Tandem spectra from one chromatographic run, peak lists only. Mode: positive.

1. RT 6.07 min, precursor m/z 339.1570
105.0705 / 19
107.0449 / 12
175.1151 / 13
189.1081 / 16
202.8798 / 10
227.1190 / 7
296.2929 / 17
337.1904 / 15
339.1595 / 100

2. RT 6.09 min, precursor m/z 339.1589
125.0337 / 12
142.9394 / 15
168.0361 / 18
227.1293 / 14
262.1588 / 15
296.2939 / 12
297.0942 / 15
298.1688 / 5
298.2341 / 12
339.1605 / 100

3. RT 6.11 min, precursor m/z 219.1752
177.0667 / 11
178.9687 / 4
190.1212 / 6
204.1454 / 10
219.1724 / 100

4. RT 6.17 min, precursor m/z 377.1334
153.0267 / 30
161.0825 / 13
189.1378 / 5
193.1198 / 24
199.0714 / 23
200.0712 / 22
205.0295 / 9
207.2039 / 13
244.0932 / 16
263.0740 / 18
273.9897 / 16
277.9737 / 19
303.1611 / 18
312.0875 / 4
331.2147 / 20
343.1786 / 17
355.1195 / 11
374.9591 / 11
375.2136 / 36
375.2835 / 22
377.1334 / 100

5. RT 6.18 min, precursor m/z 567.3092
99.0463 / 28
187.1448 / 17
189.1156 / 31
213.1138 / 12
215.0980 / 14
231.1639 / 10
245.1336 / 9
255.0879 / 8
256.0813 / 5
277.1140 / 16
277.2133 / 21
282.2742 / 22
324.2520 / 20
353.2101 / 17
363.2045 / 18
393.2189 / 36
424.2061 / 20
435.1872 / 20
468.3223 / 13
485.2099 / 20
507.1895 / 10
507.2613 / 19
508.8111 / 14
535.3514 / 13
565.3649 / 14
567.3111 / 100

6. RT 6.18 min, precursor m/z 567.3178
99.1211 / 19
182.0886 / 15
234.9279 / 10
235.1369 / 14
239.0717 / 14
293.2063 / 16
331.1891 / 11
331.2231 / 10
379.2073 / 16
393.2258 / 14
424.2227 / 12
435.1482 / 16
451.2983 / 15
451.3748 / 15
565.3289 / 11
565.3860 / 11
567.3204 / 100

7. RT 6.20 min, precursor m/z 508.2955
108.0872 / 13
111.1153 / 12
155.0739 / 7
214.0634 / 10
217.1588 / 9
237.1185 / 8
239.0972 / 7
247.1668 / 13
264.0940 / 10
267.1170 / 10
287.1929 / 6
359.1402 / 8
361.0649 / 7
363.1417 / 9
367.2852 / 100
368.2857 / 15
372.0706 / 9
373.1666 / 8
373.6848 / 9
404.1779 / 11
412.1494 / 9
413.2281 / 7
419.1724 / 8
426.1284 / 13
427.3227 / 9
429.3029 / 8
437.3106 / 6
458.0919 / 7
461.1620 / 11
463.1705 / 11
467.1855 / 8
472.3778 / 10
475.1549 / 10
487.9999 / 10
505.3180 / 8
506.3181 / 8

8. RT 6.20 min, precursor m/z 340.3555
83.0815 / 8
155.1083 / 7
159.1189 / 7
169.0678 / 14
235.0845 / 6
249.1422 / 2
285.1708 / 10
296.3020 / 5
297.1362 / 2
299.2873 / 5
313.3289 / 6
323.2122 / 7
324.3267 / 34
340.3593 / 100

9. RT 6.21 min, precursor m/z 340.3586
146.9810 / 11
219.1696 / 10
253.1871 / 7
271.0291 / 6
299.1489 / 5
299.1963 / 5
321.2634 / 4
324.3236 / 29
338.6862 / 5
340.3565 / 100

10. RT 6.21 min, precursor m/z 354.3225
133.0940 / 9
217.0330 / 11
234.0987 / 16
251.0095 / 5
257.2271 / 9
294.2413 / 11
295.1459 / 13
311.2198 / 10
313.2808 / 14
331.2662 / 12
331.3015 / 100
332.3049 / 35
335.2835 / 3
350.2384 / 13
354.3207 / 80

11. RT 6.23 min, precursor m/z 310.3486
91.0560 / 12
95.0211 / 3
156.1107 / 11
165.1378 / 18
236.1736 / 9
249.1771 / 7
257.1543 / 11
261.2141 / 6
310.3488 / 100

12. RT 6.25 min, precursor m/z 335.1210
91.0532 / 11
119.0869 / 12
151.0948 / 10
183.0754 / 12
192.1531 / 6
214.9929 / 6
238.1039 / 7
241.2657 / 21
252.0259 / 9
253.1978 / 9
317.2207 / 6
319.2828 / 9
332.3230 / 7
333.3289 / 100

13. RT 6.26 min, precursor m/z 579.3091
99.0779 / 9
105.9214 / 3
108.0839 / 17
111.0812 / 8
117.0980 / 15
131.0688 / 4
187.0784 / 18
195.0269 / 13
210.0766 / 16
213.1447 / 15
221.0788 / 8
239.1651 / 19
281.1838 / 11
282.1337 / 14
287.1194 / 18
301.1508 / 38
305.2018 / 12
329.2052 / 9
338.2028 / 15
390.2786 / 14
393.2237 / 11
403.2509 / 10
419.2478 / 18
432.2816 / 12
435.2115 / 5
435.3503 / 7
472.2278 / 5
541.3104 / 3
546.3991 / 7
561.3490 / 11
577.3243 / 7
577.3610 / 32
579.3166 / 100

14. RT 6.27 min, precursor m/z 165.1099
107.0672 / 23
124.0894 / 100
165.1088 / 59

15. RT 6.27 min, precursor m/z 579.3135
80.9525 / 12
97.0707 / 16
99.0430 / 12
111.0760 / 12
187.0884 / 9
189.1632 / 9
191.1025 / 8
211.2076 / 8
221.1413 / 17
241.1137 / 11
241.1501 / 8
245.0664 / 10
257.1660 / 13
284.2906 / 12
301.1384 / 77
302.1471 / 38
309.2739 / 12
311.1400 / 8
311.2833 / 8
325.2190 / 13
331.2319 / 9
353.2077 / 13
370.9365 / 13
374.3216 / 7
389.3083 / 8
393.2169 / 11
397.2195 / 11
408.1738 / 9
442.1689 / 12
445.2429 / 7
481.2642 / 7
490.1917 / 19
503.2995 / 8
559.8406 / 17
576.2932 / 9
579.3201 / 100

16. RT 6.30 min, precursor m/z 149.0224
84.9591 / 17
149.0224 / 100

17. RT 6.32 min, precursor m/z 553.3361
89.0620 / 12
109.0995 / 8
115.0762 / 7
125.1300 / 10
133.0849 / 11
167.0775 / 8
183.1021 / 9
184.0701 / 10
199.1058 / 7
199.1351 / 10
233.1870 / 9
239.2336 / 6
259.1551 / 10
263.1677 / 8
278.9748 / 6
290.1882 / 9
295.0026 / 9
301.1388 / 9
308.2040 / 6
316.9443 / 8
356.0699 / 7
365.2282 / 8
381.2102 / 10
398.2168 / 9
401.2724 / 8
457.3326 / 6
463.2652 / 7
497.3109 / 7
517.2983 / 10
519.1929 / 8
536.3024 / 6
539.3260 / 8
550.3506 / 8
550.6215 / 6
551.3474 / 10
553.3361 / 100

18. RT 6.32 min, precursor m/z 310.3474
91.1141 / 5
107.0135 / 4
109.1014 / 16
153.1615 / 10
235.1632 / 8
237.1036 / 11
279.1189 / 10
310.3460 / 100

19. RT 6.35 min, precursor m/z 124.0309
123.0880 / 31
124.0359 / 31
124.0875 / 100
124.1798 / 6

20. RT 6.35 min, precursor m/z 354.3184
93.0374 / 16
95.0155 / 35
99.0613 / 34
119.0893 / 5
131.0832 / 14
155.1156 / 16
203.1810 / 11
209.0119 / 13
232.9163 / 13
235.2331 / 7
240.1694 / 8
281.9350 / 14
295.2737 / 11
297.1456 / 7
313.2931 / 19
319.2195 / 13
324.3297 / 15
331.3021 / 100
332.3014 / 16
333.3129 / 6
339.1381 / 6
339.2301 / 14
349.3177 / 10
354.3153 / 80

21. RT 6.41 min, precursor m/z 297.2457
103.0749 / 71
134.0103 / 63
171.1331 / 34
183.1407 / 100
226.2598 / 17
233.2203 / 59
239.2376 / 54
247.2421 / 50
257.2465 / 35
263.8196 / 19
279.2299 / 100
281.2272 / 27
297.2479 / 37

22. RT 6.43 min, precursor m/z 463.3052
104.0721 / 9
125.0275 / 7
135.1084 / 9
149.1269 / 10
171.0574 / 5
203.1156 / 7
203.9466 / 6
205.1615 / 6
217.0931 / 8
239.1758 / 3
249.1448 / 7
259.1279 / 5
282.0515 / 7
303.1873 / 6
338.1738 / 5
342.3114 / 7
351.2419 / 7
370.7307 / 7
387.2100 / 5
397.1710 / 4
433.3074 / 5
443.3120 / 6
455.2116 / 7
457.2325 / 9
460.4185 / 4
461.2675 / 5
461.4058 / 4
463.3000 / 100

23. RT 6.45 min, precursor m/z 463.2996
127.1136 / 10
179.1082 / 16
187.1133 / 16
191.1888 / 16
233.1900 / 9
246.0621 / 12
261.0949 / 10
300.0617 / 7
405.3477 / 10
429.3360 / 6
442.7062 / 13
443.3735 / 10
463.3027 / 100

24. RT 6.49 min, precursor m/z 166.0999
84.9590 / 10
102.9662 / 12
120.0865 / 17
124.0875 / 14
166.0985 / 100

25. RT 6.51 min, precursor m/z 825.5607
87.0488 / 8
158.1030 / 12
177.1166 / 14
191.1068 / 6
221.1330 / 7
241.1912 / 5
247.2119 / 11
247.9389 / 5
272.1689 / 8
287.9505 / 6
297.1858 / 5
309.2105 / 6
337.1934 / 5
394.1898 / 6
401.2256 / 5
417.1670 / 10
435.2010 / 6
439.2800 / 6
479.2179 / 5
503.3060 / 6
525.1362 / 5
539.3419 / 5
559.3580 / 6
561.3431 / 5
565.3348 / 9
571.3113 / 8
605.4351 / 5
623.3936 / 6
656.9998 / 5
681.4327 / 5
683.4505 / 8
775.5002 / 9
822.6342 / 8
823.3891 / 5
823.5098 / 9
825.5566 / 100

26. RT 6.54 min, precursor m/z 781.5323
87.0435 / 10
101.0963 / 14
161.1357 / 9
175.1346 / 23
177.1150 / 15
209.1499 / 18
213.1073 / 9
224.0953 / 12
227.1301 / 10
229.1497 / 9
237.1027 / 11
273.1479 / 9
284.0812 / 8
316.9503 / 9
321.0956 / 9
337.9933 / 10
353.2321 / 13
354.1171 / 10
361.2692 / 9
371.2217 / 15
378.8973 / 10
409.2460 / 9
435.2314 / 12
447.2832 / 8
453.3520 / 14
469.3463 / 12
480.2425 / 9
545.3822 / 11
559.1547 / 11
692.1703 / 8
693.9935 / 17
734.3935 / 11
736.0645 / 17
737.2739 / 9
779.4745 / 11
781.5369 / 100

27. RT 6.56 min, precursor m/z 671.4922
89.0584 / 27
133.0853 / 42
137.1301 / 26
161.1104 / 22
167.1036 / 16
171.1129 / 17
177.1068 / 35
178.1165 / 26
184.0724 / 22
194.1259 / 17
211.1101 / 23
213.1380 / 23
213.2181 / 18
221.1454 / 42
227.1253 / 18
239.1463 / 16
255.2131 / 19
257.2594 / 15
259.1792 / 28
268.1704 / 16
273.1890 / 16
283.1778 / 59
291.2325 / 16
305.1573 / 29
307.1465 / 19
309.1806 / 17
333.0616 / 16
429.2615 / 16
467.3236 / 19
487.3594 / 19
575.4069 / 17
592.3743 / 18
605.4271 / 19
668.4179 / 17
669.4188 / 16
671.4999 / 100

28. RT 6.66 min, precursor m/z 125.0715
124.0366 / 10
124.0873 / 100
125.0430 / 6
125.0862 / 32

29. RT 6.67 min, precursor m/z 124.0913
124.0369 / 30
124.0866 / 100
124.3231 / 2

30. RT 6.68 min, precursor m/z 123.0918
100.0311 / 100
123.0911 / 94

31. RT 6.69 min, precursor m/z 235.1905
86.0955 / 100
117.9936 / 30
163.0812 / 37
191.0043 / 22
217.1971 / 23

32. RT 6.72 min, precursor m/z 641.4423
87.0424 / 34
89.0583 / 24
109.1030 / 34
113.0573 / 24
117.0912 / 24
131.0713 / 36
133.0901 / 26
146.0921 / 23
161.0549 / 32
174.9810 / 27
185.1359 / 34
199.1524 / 30
217.1662 / 28
233.1691 / 24
233.1938 / 31
249.1588 / 26
255.2111 / 37
283.1719 / 31
283.2089 / 32
309.2254 / 44
323.1593 / 25
325.0906 / 22
327.1957 / 27
339.2333 / 26
345.2389 / 31
407.3406 / 23
435.3292 / 56
437.3081 / 31
453.3261 / 75
485.8014 / 22
487.2992 / 29
551.3781 / 38
623.4247 / 100
624.4166 / 37
624.4384 / 48
639.4271 / 26

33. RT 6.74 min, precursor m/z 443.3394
146.0201 / 27
149.0948 / 15
165.1200 / 9
179.0758 / 24
201.1316 / 24
209.1143 / 15
236.1404 / 28
245.2206 / 29
265.2589 / 13
284.0819 / 29
293.1848 / 21
302.0727 / 18
322.2767 / 8
347.3081 / 19
347.3364 / 17
383.3010 / 14
406.2426 / 20
426.3531 / 16
440.3313 / 15
441.2409 / 14
441.3768 / 16
443.3375 / 100

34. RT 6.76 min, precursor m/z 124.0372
107.0605 / 32
124.0380 / 100

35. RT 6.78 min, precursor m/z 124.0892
123.0560 / 3
124.0385 / 12
124.0872 / 100

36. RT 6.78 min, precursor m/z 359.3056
91.0601 / 68
95.0877 / 73
110.0988 / 53
211.0474 / 91
217.1989 / 74
227.0536 / 44
249.1194 / 61
254.8950 / 35
270.9169 / 56
272.1656 / 61
281.2322 / 79
300.2732 / 34
301.2809 / 25
321.2292 / 21
330.2296 / 45
340.2614 / 32
341.2843 / 56
343.1779 / 14
343.2082 / 100
357.3222 / 43

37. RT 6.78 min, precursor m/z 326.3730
119.0876 / 14
135.1171 / 9
170.1580 / 7
237.1047 / 8
286.2813 / 9
326.3751 / 100

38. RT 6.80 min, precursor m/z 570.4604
89.0552 / 17
95.0835 / 24
106.0728 / 17
112.0805 / 11
177.1019 / 5
178.1099 / 13
183.0568 / 8
207.1666 / 7
219.1385 / 13
252.2101 / 21
261.1204 / 19
267.1264 / 20
283.1724 / 5
291.2125 / 13
298.1574 / 21
300.1409 / 4
371.2308 / 100
372.2273 / 23
373.2265 / 12
388.1670 / 13
406.2264 / 12
415.2761 / 13
428.0079 / 16
486.3061 / 19
503.3359 / 24
513.3523 / 27
535.3702 / 7
550.3774 / 8
551.1672 / 21
567.3555 / 12
568.2215 / 12
568.3558 / 4
568.5836 / 11

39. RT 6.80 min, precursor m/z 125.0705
85.0371 / 44
125.0710 / 100

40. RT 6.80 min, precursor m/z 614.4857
113.0586 / 25
133.0849 / 40
135.1137 / 36
151.0704 / 21
156.1061 / 17
159.0830 / 17
165.1127 / 24
175.0989 / 40
175.1342 / 24
178.1114 / 16
209.1094 / 27
219.1200 / 22
260.1296 / 28
276.2173 / 16
283.1924 / 15
315.2807 / 22
349.2573 / 25
376.2164 / 18
386.2144 / 17
415.2523 / 34
416.2562 / 21
417.2497 / 16
420.0255 / 18
420.3238 / 29
424.3296 / 18
453.3279 / 19
467.2408 / 15
503.3056 / 15
547.1779 / 18
578.3725 / 16
591.0369 / 16
593.4069 / 19
597.4893 / 33
598.4294 / 19
599.3528 / 16
614.4773 / 100

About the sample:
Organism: Homo sapiens
Acquired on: maXis
Preparation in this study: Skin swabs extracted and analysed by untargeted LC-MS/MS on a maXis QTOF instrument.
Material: skin swab
Clinical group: healthy
Data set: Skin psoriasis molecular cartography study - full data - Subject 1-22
